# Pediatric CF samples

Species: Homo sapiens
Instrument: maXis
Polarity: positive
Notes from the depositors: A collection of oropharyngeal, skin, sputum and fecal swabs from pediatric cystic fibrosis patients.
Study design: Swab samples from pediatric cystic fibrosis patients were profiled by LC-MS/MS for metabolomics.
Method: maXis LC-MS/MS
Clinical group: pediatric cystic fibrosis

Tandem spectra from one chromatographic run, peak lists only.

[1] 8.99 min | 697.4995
175.132 999
233.173 706
117.093 672
157.120 365
115.075 313
697.498 308
423.128 299
337.104 282
367.065 266
273.177 263
367.264 249
447.295 235
291.213 234
479.191 230
331.208 229
349.057 209
251.184 192
309.281 182
563.383 182
425.312 180
621.419 179
101.096 170
215.145 165
389.246 165
255.155 158
680.462 157
500.370 156
390.259 155
480.200 148
118.096 146
349.259 138
542.391 137
195.143 130
445.272 123
337.280 122
176.137 121

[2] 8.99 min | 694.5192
233.174 999
175.131 603
117.093 580
349.255 498
291.214 399
115.077 387
337.107 354
447.288 315
157.124 297
505.337 225
407.300 193
251.177 191
561.353 178
679.456 178
159.139 171
166.130 160
186.123 158
686.503 157
99.080 156
389.246 142
691.385 137
262.197 136
409.352 135
204.152 133
244.160 131
563.381 123
507.343 120
309.232 118
234.181 116
313.201 105
273.211 102
425.302 100
426.325 100
678.446 96
483.338 95
90.979 93

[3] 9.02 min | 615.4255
615.422 999
613.433 158
597.451 128
613.381 76
337.233 74
317.208 62
599.423 50
335.225 40
231.060 37
301.209 36
283.265 35
89.061 34
101.058 32
595.429 32
598.443 32
197.124 31
147.118 30
336.221 27
319.224 25
595.389 25
499.372 25
395.221 24
323.151 24
600.477 23
339.243 23
129.016 22
255.203 22
215.103 22
340.295 22
283.171 21
140.908 21
289.215 21
343.175 21
154.049 21
303.296 21
259.240 21

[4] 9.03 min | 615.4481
597.447 999
613.438 606
319.221 457
598.452 360
613.379 243
597.557 129
335.221 119
317.212 116
169.023 115
214.162 111
459.266 110
247.239 107
339.288 104
221.117 97
337.102 95
275.094 94
279.159 93
433.346 93
332.284 90
334.207 90
307.219 85
203.074 83
211.085 82
296.144 81
305.242 81
459.305 79
337.235 78
181.009 77
211.040 77
599.445 77
302.219 76
267.081 75
113.080 74
283.229 74
371.294 74
233.066 73

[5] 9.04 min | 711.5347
711.540 999
709.461 497
708.395 139
366.141 113
709.393 100
401.293 82
338.107 65
365.135 64
304.268 63
357.256 53
337.100 51
707.395 47
339.254 45
173.123 37
395.284 36
184.112 33
381.052 31
177.159 30
386.128 30
279.228 30
169.124 30
222.165 30
233.193 30
267.126 30
271.258 30
317.201 29
621.410 29
693.615 28
121.098 28
323.291 28
397.293 28
423.293 28
267.204 27
660.454 27
151.066 27
133.095 26

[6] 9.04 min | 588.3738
237.003 999
255.014 646
209.008 570
190.996 119
311.075 116
238.007 66
256.018 60
210.010 41
165.019 37
585.434 34
227.016 32
163.003 30
239.003 29
163.111 29
309.061 25
175.110 21
586.428 19
169.020 19
365.125 16
225.010 16
249.109 16
283.080 16
237.073 15
338.112 15
113.063 15
255.082 15
519.319 15
331.176 15
241.144 14
261.020 14
529.337 14
243.007 14
306.225 14
333.151 14
171.030 14
213.998 14

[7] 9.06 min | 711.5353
711.536 999
709.464 513
337.104 279
365.138 238
708.407 203
338.109 143
366.139 97
397.295 71
295.215 63
708.489 63
709.396 59
367.139 50
323.087 50
179.118 41
155.104 39
395.204 38
227.143 37
149.132 37
381.041 37
304.268 35
167.110 34
195.140 34
707.426 34
304.297 33
292.221 33
283.161 32
291.241 31
191.183 30
215.164 30
183.114 29
357.253 29
401.290 29
331.056 29
676.356 28
313.251 28
159.115 27

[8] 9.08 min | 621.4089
621.404 999
337.105 669
313.234 496
393.201 438
239.018 399
277.214 230
619.462 230
357.257 186
619.430 169
521.277 162
314.241 157
257.030 152
135.116 148
323.143 145
567.284 143
225.112 140
351.160 135
419.220 133
549.269 126
249.078 125
295.218 123
618.427 123
220.998 121
268.085 120
338.102 119
324.162 118
211.028 116
409.282 116
251.129 105
107.052 100
285.092 96
325.156 95
280.086 93
329.170 93
323.167 90
350.171 89

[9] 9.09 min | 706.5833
365.134 999
337.103 297
184.073 209
366.138 208
195.125 113
528.422 111
447.294 96
679.468 73
338.105 69
401.287 67
357.263 66
377.322 61
687.481 60
529.431 53
133.088 53
371.223 50
496.828 49
363.152 48
505.335 44
157.122 43
367.144 43
125.098 42
563.370 41
612.943 41
389.248 40
463.259 39
651.340 39
680.472 39
163.076 36
547.335 35
347.227 34
279.225 34
200.139 33
100.119 32
542.431 32
546.356 31

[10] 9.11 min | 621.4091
621.413 999
337.112 378
313.231 251
295.223 186
161.130 160
357.261 155
619.451 148
151.115 147
145.104 146
619.370 143
147.046 137
481.258 129
533.373 125
239.019 119
323.149 111
341.242 106
323.297 105
618.471 103
211.093 101
473.971 98
293.214 93
498.726 93
153.126 87
165.121 85
185.796 84
499.376 83
195.138 82
296.103 82
619.519 82
137.142 79
179.105 77
249.077 77
338.101 76
449.310 76
133.100 75
247.239 75

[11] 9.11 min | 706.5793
365.135 999
366.140 329
337.103 296
184.075 170
687.481 136
367.146 130
564.380 109
528.426 104
338.103 102
447.288 102
563.375 101
164.082 92
571.400 90
622.422 88
233.176 85
448.305 82
505.345 82
177.116 79
377.331 78
649.318 76
703.425 76
481.246 74
239.161 73
651.330 73
133.101 70
467.305 70
277.213 69
680.464 69
400.249 68
621.412 68
195.109 67
429.284 65
389.234 61
186.124 59
255.151 58
331.243 57

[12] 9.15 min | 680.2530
365.135 999
337.104 385
366.138 243
338.108 142
367.143 25
133.086 24
167.150 20
678.382 19
149.132 18
243.094 16
595.429 16
295.231 15
677.441 15
677.385 15
262.256 13
277.223 13
183.104 13
662.592 13
96.046 13
173.110 12
175.148 12
371.272 12
144.078 12
300.274 12
326.185 12
339.115 11
199.134 11
415.300 11
221.140 10

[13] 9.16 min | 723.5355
721.374 999
233.170 448
117.090 372
365.137 273
175.131 240
721.487 235
157.128 230
378.335 148
540.463 141
291.214 139
215.141 125
377.262 124
199.130 116
261.111 112
367.270 111
337.102 107
262.200 107
389.247 104
597.424 104
151.112 103
283.174 98
338.111 97
236.101 96
598.450 96
177.109 95
598.404 95
415.835 93
477.362 93
419.307 92
300.732 90
407.296 90
465.376 90
109.028 90
719.922 89
667.463 87
409.382 86

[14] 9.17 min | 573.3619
257.029 999
183.029 309
211.020 280
258.030 210
171.026 194
239.018 181
261.107 156
165.017 147
337.109 125
365.140 88
167.031 81
193.012 79
95.087 61
137.102 60
366.141 60
279.233 59
243.021 59
227.086 57
187.149 54
275.043 49
571.383 45
91.055 42
215.176 41
223.203 39
173.133 38
259.035 37
208.142 37
129.072 36
185.109 34
278.222 34
313.088 34
212.025 33
136.122 33
145.109 32
224.098 32
260.096 31

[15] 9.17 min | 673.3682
673.365 999
407.203 403
617.309 170
408.201 88
618.317 86
293.027 84
163.073 59
671.463 57
670.445 45
144.078 42
619.310 42
311.040 41
103.059 40
265.160 40
543.241 40
571.302 38
337.114 37
173.124 37
505.328 37
363.214 37
600.304 33
148.119 33
179.073 33
102.065 33
381.342 32
431.115 31
322.024 31
613.461 30
670.505 30
365.138 30
365.214 29
305.065 29
395.091 29
596.337 29
671.553 29
279.988 28

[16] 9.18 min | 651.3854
337.104 999
278.988 235
338.109 127
297.002 44
335.056 38
339.103 34
207.005 32
250.997 30
409.124 29
232.981 26
353.066 25
649.445 24
649.412 23
133.088 18
264.068 18
279.038 17
189.163 16
279.989 15
208.005 13
125.098 13
597.264 12
270.170 12
365.135 12
298.002 11
413.332 11
289.038 11
649.328 11
465.188 11
189.126 11
177.118 11
354.065 11
595.346 11
260.967 10
289.067 10
307.062 10

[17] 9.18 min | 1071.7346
499.375 999
595.350 779
500.379 361
497.349 142
596.346 130
607.346 89
1068.660 89
611.307 81
105.068 80
498.355 76
321.198 75
734.642 72
163.110 71
604.356 71
1055.688 69
350.263 68
498.570 66
460.522 65
177.113 64
727.379 64
757.342 63
143.085 62
500.270 62
394.200 62
805.377 61
485.373 60
221.192 60
581.335 60
661.527 60
1069.572 60
513.359 59
1069.651 59
383.249 57
423.273 57
733.397 57
347.226 56

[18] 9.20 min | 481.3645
481.365 999
147.109 176
156.103 125
479.339 121
341.324 115
259.236 114
337.100 107
173.120 105
183.136 100
238.121 94
132.096 93
351.243 93
353.292 88
165.126 85
478.326 85
201.150 84
319.218 84
140.065 83
127.111 82
161.124 80
217.155 80
161.142 79
207.171 78
315.302 73
213.147 72
421.305 72
159.119 69
216.193 67
244.172 66
109.102 65
164.164 62
396.311 61
339.112 57
479.383 54
173.056 54
189.124 54

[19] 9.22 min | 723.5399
117.092 999
233.174 791
175.131 769
291.215 466
542.440 417
721.367 321
157.122 258
186.125 248
447.294 196
349.260 186
563.376 184
244.168 180
505.334 163
465.341 159
679.458 151
99.079 145
302.207 138
115.075 131
407.305 131
299.728 126
234.181 123
543.444 122
215.147 122
721.522 122
313.197 111
273.189 107
677.442 105
680.452 101
262.194 97
252.184 95
159.137 93
283.172 90
506.367 89
87.045 89
498.371 86
503.320 84

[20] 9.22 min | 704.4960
365.133 999
542.438 566
540.462 540
543.444 256
117.092 212
541.465 210
175.133 206
337.104 184
377.322 154
115.075 140
702.501 134
233.175 130
389.246 124
302.204 118
163.074 117
505.345 107
447.285 107
407.296 97
425.147 90
291.216 89
701.424 89
108.085 83
157.120 76
184.073 66
351.070 65
369.075 65
701.500 59
99.083 55
687.484 53
702.439 52
352.063 51
349.258 50
619.400 50
311.287 49
544.446 48
680.453 47

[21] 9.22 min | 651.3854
337.103 999
278.989 222
338.109 177
335.054 70
207.007 50
232.984 45
297.000 43
279.992 40
409.123 37
339.110 36
649.444 33
250.992 29
651.381 28
204.991 27
307.064 26
353.063 24
237.155 23
287.033 21
309.282 21
410.125 20
181.093 16
585.414 16
335.215 15
303.217 15
263.067 14
267.125 14
354.076 13
280.994 13
649.594 13
163.112 12
515.365 12
289.063 12
481.249 12
255.161 12
363.172 12
345.202 12

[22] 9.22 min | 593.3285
593.330 999
257.028 621
199.135 493
537.263 452
591.392 321
258.030 293
538.276 241
95.084 206
149.095 193
165.020 192
591.325 190
193.015 139
233.083 139
139.108 133
407.130 120
113.093 118
295.221 111
121.106 110
451.241 110
236.140 109
280.233 109
576.458 109
403.365 104
123.080 103
211.020 103
107.086 102
187.144 101
146.105 98
81.070 97
370.353 97
290.212 92
363.332 92
177.120 91
119.083 90
166.129 90
216.989 89

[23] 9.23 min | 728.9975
729.002 999
726.475 544
389.249 540
727.479 538
233.172 498
157.121 359
117.091 350
505.336 334
621.414 302
175.131 299
563.373 268
365.135 256
447.293 256
291.218 253
726.021 244
273.186 233
725.552 226
133.093 225
726.553 217
679.456 215
487.330 214
727.023 214
244.171 204
186.125 203
302.206 198
215.154 192
564.372 181
115.076 169
302.711 169
622.426 162
251.182 147
680.447 130
681.464 125
255.152 118
337.103 117
234.179 115

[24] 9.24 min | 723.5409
175.132 999
117.091 996
233.174 899
291.212 558
447.291 523
157.121 419
273.189 382
115.076 356
407.299 317
389.247 304
505.338 290
367.266 271
542.437 245
186.123 230
215.142 221
204.157 214
425.312 197
262.189 189
721.377 180
558.425 178
679.456 178
674.521 164
465.333 163
563.384 157
621.419 154
166.125 147
195.121 147
377.331 140
672.499 140
523.391 139
331.219 133
389.293 131
244.164 130
500.378 130
291.716 124
270.704 123

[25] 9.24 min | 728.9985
728.998 999
233.172 354
447.299 350
186.122 314
215.146 297
389.249 269
337.105 253
365.142 190
726.508 179
175.130 172
291.213 165
331.209 155
680.469 137
505.331 135
553.424 127
726.563 127
302.215 119
117.090 112
244.163 111
184.075 110
313.201 110
677.443 107
725.504 107
563.374 100
487.318 100
157.122 99
255.151 97
390.253 95
366.139 93
391.249 92
234.181 91
360.247 89
727.487 89
727.029 87
273.184 83
242.846 78

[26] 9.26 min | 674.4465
305.065 999
379.137 410
323.077 356
277.070 321
333.131 260
671.483 251
435.198 225
337.100 198
279.126 183
407.208 177
306.070 171
361.233 167
509.277 167
365.135 162
351.138 153
672.477 150
295.079 127
281.033 124
324.077 109
251.133 94
305.139 91
149.060 89
510.277 85
280.120 80
672.429 79
205.083 77
287.056 77
231.061 73
621.421 71
205.051 68
352.163 67
430.248 65
184.116 64
436.199 63
512.432 63
223.056 62

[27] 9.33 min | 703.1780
540.459 999
233.176 529
175.132 512
541.464 432
157.122 317
505.329 303
701.438 287
117.089 232
377.320 232
184.075 215
291.216 205
365.129 205
186.124 203
621.416 195
542.459 184
108.088 183
215.167 182
313.199 165
701.353 161
679.463 157
387.276 146
429.280 146
563.377 144
389.258 121
447.281 121
302.208 121
159.139 119
133.087 110
397.384 109
427.286 109
176.135 108
349.252 107
558.415 103
425.309 101
699.494 99
189.166 98

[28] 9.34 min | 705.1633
365.136 999
540.465 700
541.461 417
117.091 411
233.174 383
505.339 345
157.121 297
447.292 286
679.456 250
448.297 222
331.224 205
703.530 205
563.374 203
702.512 191
378.324 186
184.072 175
175.131 172
108.086 146
621.417 142
273.193 138
603.422 133
425.322 130
133.082 127
585.409 113
115.078 111
542.468 110
195.128 106
337.107 102
438.795 102
703.413 100
292.221 99
429.292 98
603.375 98
175.186 96
313.712 96
256.164 93

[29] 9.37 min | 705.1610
365.133 999
447.302 548
175.134 470
540.465 454
233.172 440
679.459 389
184.074 361
117.093 344
389.253 338
563.376 324
157.124 323
377.326 323
291.216 278
703.523 257
703.434 253
215.144 231
467.304 210
438.279 209
177.115 208
541.458 195
369.076 181
542.479 177
195.119 175
234.174 165
505.336 164
506.331 164
235.166 153
703.372 153
176.134 151
687.466 149
621.418 146
87.045 140
195.147 138
351.223 133
425.367 131
702.527 131

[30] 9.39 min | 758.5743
184.073 999
260.238 191
261.240 150
542.497 133
756.560 121
243.207 117
396.350 113
364.316 99
121.102 90
437.340 75
641.414 75
722.557 67
300.290 66
560.505 64
755.442 64
755.572 62
264.128 58
365.129 58
278.242 58
561.510 56
271.136 55
543.496 55
544.500 53
737.471 53
185.078 52
441.249 50
231.214 50
531.491 49
189.161 48
137.049 47
505.336 47
585.424 47
104.123 47
320.201 46
724.558 46
745.552 46
